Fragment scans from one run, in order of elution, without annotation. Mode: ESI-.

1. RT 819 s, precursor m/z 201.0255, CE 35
59.0135 (10000)
60.0863 (1140)
77.9531 (1027)
82.0483 (1136)
90.9182 (1112)
94.8704 (1001)
178.9064 (1326)

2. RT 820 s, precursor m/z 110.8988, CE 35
55.1189 (7205)
60.8741 (7495)
67.7302 (8213)
68.4828 (8442)
70.1659 (7749)
70.3591 (7539)
72.4743 (9307)
80.8713 (8782)
84.1996 (10000)
87.8250 (8281)

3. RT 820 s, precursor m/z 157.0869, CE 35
59.0135 (10000)

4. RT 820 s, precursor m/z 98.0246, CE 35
50.8846 (7280)
55.3695 (6904)
56.7061 (7773)
70.2667 (7212)
76.9269 (7241)
77.0698 (7739)
83.6672 (9355)
87.1931 (7417)
91.5886 (7212)
98.0243 (10000)

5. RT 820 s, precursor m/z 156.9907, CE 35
59.0135 (10000)

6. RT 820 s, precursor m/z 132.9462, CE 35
59.0135 (10000)
77.1035 (1793)
115.0033 (1680)
130.0880 (1373)

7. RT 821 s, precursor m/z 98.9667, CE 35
51.0359 (3342)
51.0380 (2869)
53.0460 (2825)
59.0133 (8525)
60.9926 (10000)
61.9063 (3101)

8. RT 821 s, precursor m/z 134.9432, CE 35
59.0135 (10000)
68.9888 (4602)
69.9118 (4038)
131.9946 (4270)

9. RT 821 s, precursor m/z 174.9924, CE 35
54.3178 (1727)
59.0135 (10000)
60.2829 (1812)
62.8260 (1610)
67.3500 (1918)
87.4986 (1733)
117.3117 (1908)
132.9809 (2301)
140.6250 (1654)

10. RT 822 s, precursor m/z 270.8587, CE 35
53.0717 (9560)
53.9212 (8399)
59.0133 (9864)
172.1222 (8524)
176.8518 (8616)
256.8875 (10000)

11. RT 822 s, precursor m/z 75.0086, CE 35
57.6563 (4419)
60.2481 (4189)
65.1961 (4048)
71.8714 (4248)
75.0083 (10000)

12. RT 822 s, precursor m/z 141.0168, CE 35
59.0135 (10000)
78.9184 (208)

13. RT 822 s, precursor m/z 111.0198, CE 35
52.9250 (3193)
55.1019 (3113)
56.4837 (2659)
80.6395 (2457)
81.6909 (2332)
97.9556 (2605)
111.0194 (10000)

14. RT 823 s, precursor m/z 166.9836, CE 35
53.0507 (2404)
63.9763 (2167)
120.9415 (5449)
138.9518 (8345)
143.1832 (2405)
148.9725 (7520)
166.9832 (10000)

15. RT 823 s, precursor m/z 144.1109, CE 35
59.0133 (10000)
61.9878 (9883)
95.1229 (6938)
129.0122 (7598)

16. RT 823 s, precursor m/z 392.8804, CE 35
59.0135 (10000)
64.0542 (1583)
74.9688 (1465)
149.9861 (2233)
156.9903 (3186)
171.1453 (1580)
175.0246 (1682)
203.1010 (1812)
212.9390 (1774)
368.6776 (1737)

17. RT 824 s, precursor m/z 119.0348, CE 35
59.0135 (10000)

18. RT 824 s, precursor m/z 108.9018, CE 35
51.1553 (9741)
54.6997 (7847)
55.5769 (8081)
59.5823 (7520)
63.1922 (8521)
65.2368 (10000)
72.8122 (7329)
76.0767 (9077)
79.2095 (8066)
86.0081 (7700)

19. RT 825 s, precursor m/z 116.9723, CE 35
55.4823 (2527)
55.5221 (3933)
55.6125 (3250)
57.3803 (2467)
59.0133 (10000)
69.2180 (2827)
88.7163 (3025)
113.0252 (2915)

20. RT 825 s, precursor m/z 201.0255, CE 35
59.0135 (10000)
111.0839 (1293)
138.9414 (1229)
179.1600 (1333)

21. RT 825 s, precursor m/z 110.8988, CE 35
50.0514 (8777)
68.6552 (8272)
88.8145 (10000)
99.2557 (8927)
100.7632 (8107)

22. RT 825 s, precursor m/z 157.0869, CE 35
59.0135 (10000)

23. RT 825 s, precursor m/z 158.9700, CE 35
59.0135 (10000)
60.0168 (375)
61.0177 (289)
106.8673 (164)
138.1844 (168)

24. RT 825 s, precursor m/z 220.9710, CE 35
53.9537 (2725)
59.0134 (10000)
142.0360 (3362)
166.9828 (3545)

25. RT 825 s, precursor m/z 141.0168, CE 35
59.0135 (10000)
78.9185 (222)

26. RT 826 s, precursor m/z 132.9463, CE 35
59.0135 (10000)
59.0599 (1201)
71.0134 (2076)
120.1231 (1365)

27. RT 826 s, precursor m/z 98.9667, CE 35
59.0133 (6479)
60.9926 (10000)
62.0911 (2308)
83.9465 (2191)

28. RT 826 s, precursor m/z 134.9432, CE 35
57.9345 (4479)
59.0134 (10000)
87.0104 (4381)
90.0328 (4806)
100.8883 (4923)
126.8651 (4405)
126.8709 (5348)

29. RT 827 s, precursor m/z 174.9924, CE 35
59.0136 (10000)
61.3834 (1533)
75.7206 (1667)
87.2044 (1740)
113.9419 (1788)
168.4434 (1516)

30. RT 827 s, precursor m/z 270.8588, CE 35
55.1542 (5537)
55.8108 (5210)
58.2298 (5659)
58.4984 (5454)
65.4133 (5068)
68.9017 (5122)
72.7383 (6553)
96.5625 (5220)
97.0209 (6016)
107.3030 (5522)
111.2509 (5547)
132.9453 (5610)
173.5445 (10000)
218.5313 (6211)

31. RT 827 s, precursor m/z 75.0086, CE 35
51.2316 (4353)
68.1286 (4170)
75.0083 (10000)

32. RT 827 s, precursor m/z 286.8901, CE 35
59.0133 (3457)
113.8509 (3999)
227.2014 (10000)
232.1013 (3162)

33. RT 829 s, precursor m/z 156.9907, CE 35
59.0135 (10000)

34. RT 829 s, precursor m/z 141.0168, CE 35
59.0135 (10000)

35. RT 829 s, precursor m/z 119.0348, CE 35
59.0135 (10000)

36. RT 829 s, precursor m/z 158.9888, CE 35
59.0135 (10000)
61.0177 (504)
99.8864 (166)
102.9243 (149)
118.0330 (172)
146.0360 (183)

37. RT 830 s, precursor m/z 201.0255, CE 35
53.3799 (1127)
59.0135 (10000)
66.1565 (1179)
79.6777 (1265)
79.8630 (1075)
82.1506 (1350)
85.4120 (1115)
87.1298 (1089)
88.6926 (1251)
93.4587 (1337)
108.8760 (1277)
132.6045 (1047)
142.0699 (1186)
142.1913 (1128)
148.6100 (1089)
149.6345 (1140)
150.3781 (1154)

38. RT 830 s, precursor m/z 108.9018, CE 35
55.5678 (7397)
58.3875 (7012)
59.2279 (7373)
61.2056 (7212)
62.2746 (7905)
83.7896 (7666)
87.1741 (6968)
87.5277 (7261)
91.7582 (6997)
95.2768 (10000)

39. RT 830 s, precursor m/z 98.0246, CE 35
54.0763 (9399)
56.9352 (8926)
60.9564 (9092)
81.9467 (10000)
94.9488 (7378)

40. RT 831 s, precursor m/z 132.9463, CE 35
59.0135 (10000)
67.1007 (1670)
86.1235 (1796)
108.9535 (1617)
127.0578 (1642)

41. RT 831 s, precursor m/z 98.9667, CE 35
59.0134 (3145)
59.0307 (2700)
60.9926 (10000)
63.7577 (2664)
66.1337 (2668)
67.4037 (2401)
72.7071 (2656)
76.2035 (2419)
82.1741 (2391)
91.7070 (2585)

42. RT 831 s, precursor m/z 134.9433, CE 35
59.0135 (10000)
64.0439 (4956)
73.9123 (5148)
120.8819 (5015)
125.1209 (5270)

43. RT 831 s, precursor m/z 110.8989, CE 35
52.9663 (10000)
68.9779 (9395)
84.0594 (8884)
100.9920 (8573)

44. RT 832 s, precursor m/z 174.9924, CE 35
55.5826 (1523)
59.0135 (10000)
63.2217 (1743)
66.0869 (1556)
68.4791 (1514)
73.8084 (1542)
79.5056 (1589)
86.9909 (1719)
111.8083 (1516)
127.4105 (1702)
142.3310 (1799)
169.7340 (1674)

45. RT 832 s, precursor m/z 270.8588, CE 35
56.9543 (4519)
59.0135 (10000)
59.0482 (4211)
124.9844 (4597)
129.1588 (4302)
187.9743 (4880)
216.8945 (5190)
220.0092 (4683)

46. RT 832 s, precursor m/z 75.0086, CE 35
68.0325 (9141)
75.0082 (10000)

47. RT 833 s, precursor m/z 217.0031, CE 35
50.1825 (463)
51.3202 (545)
59.0135 (10000)
60.5445 (438)
65.5804 (473)
71.3737 (550)
79.3354 (510)
83.2787 (539)
122.2560 (479)
149.6711 (571)
168.6425 (504)
174.9921 (2451)
217.0027 (754)

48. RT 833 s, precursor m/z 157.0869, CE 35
59.0135 (10000)

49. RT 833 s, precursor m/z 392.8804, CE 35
59.0134 (10000)
72.9916 (3127)
80.9663 (2754)
113.0679 (2898)
148.1061 (3408)
156.9904 (3623)
170.9737 (2671)
286.7916 (3025)

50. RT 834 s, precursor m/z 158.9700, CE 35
59.0135 (10000)
60.0168 (365)
60.9927 (228)
61.0176 (541)
74.0629 (141)
112.9018 (147)

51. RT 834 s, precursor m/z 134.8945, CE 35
59.0134 (10000)
99.1360 (3103)
99.9253 (3169)
110.8818 (2649)
134.8939 (6865)

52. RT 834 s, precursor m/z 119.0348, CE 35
59.0135 (10000)

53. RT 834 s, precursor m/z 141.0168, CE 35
59.0135 (10000)
78.9184 (160)

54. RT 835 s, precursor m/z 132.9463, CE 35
59.0135 (10000)
69.9302 (1558)
70.8913 (1577)
115.0029 (1715)

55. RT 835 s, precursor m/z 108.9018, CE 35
61.0783 (9268)
63.2451 (8589)
67.3881 (9121)
72.5370 (9956)
74.0893 (8071)
84.0882 (7314)
88.8251 (10000)
96.6132 (8374)

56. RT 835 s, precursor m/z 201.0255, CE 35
55.1475 (1207)
57.6021 (1143)
59.0135 (10000)
62.5108 (1511)
80.9791 (1385)
84.0015 (1209)
99.6730 (1276)

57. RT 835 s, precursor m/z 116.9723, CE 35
52.8672 (4399)
59.0134 (10000)
82.2430 (4204)
102.3357 (4365)
102.3711 (4092)
109.3804 (6182)

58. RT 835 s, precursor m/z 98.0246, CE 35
53.3161 (7783)
63.9857 (7695)
64.3405 (8936)
70.6559 (7842)
79.3396 (8252)
85.5643 (9419)
89.0622 (8257)
89.5680 (7998)
89.6832 (10000)

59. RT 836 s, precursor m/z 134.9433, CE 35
51.5211 (3464)
52.2748 (3572)
53.0912 (3799)
59.0133 (10000)
60.2207 (3337)
60.3073 (3142)
111.3207 (3718)

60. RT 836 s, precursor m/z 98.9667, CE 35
53.6034 (2126)
59.0135 (3665)
60.9926 (10000)
62.6369 (2120)
79.2914 (2261)
89.6919 (2430)
89.9125 (2399)
93.3388 (2202)

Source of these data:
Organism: Vibrio cholerae
MS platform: Thermo Fusion Orbitrap
Method: hilic neg
Strain: N16961 background
Material: bacterial cells
Run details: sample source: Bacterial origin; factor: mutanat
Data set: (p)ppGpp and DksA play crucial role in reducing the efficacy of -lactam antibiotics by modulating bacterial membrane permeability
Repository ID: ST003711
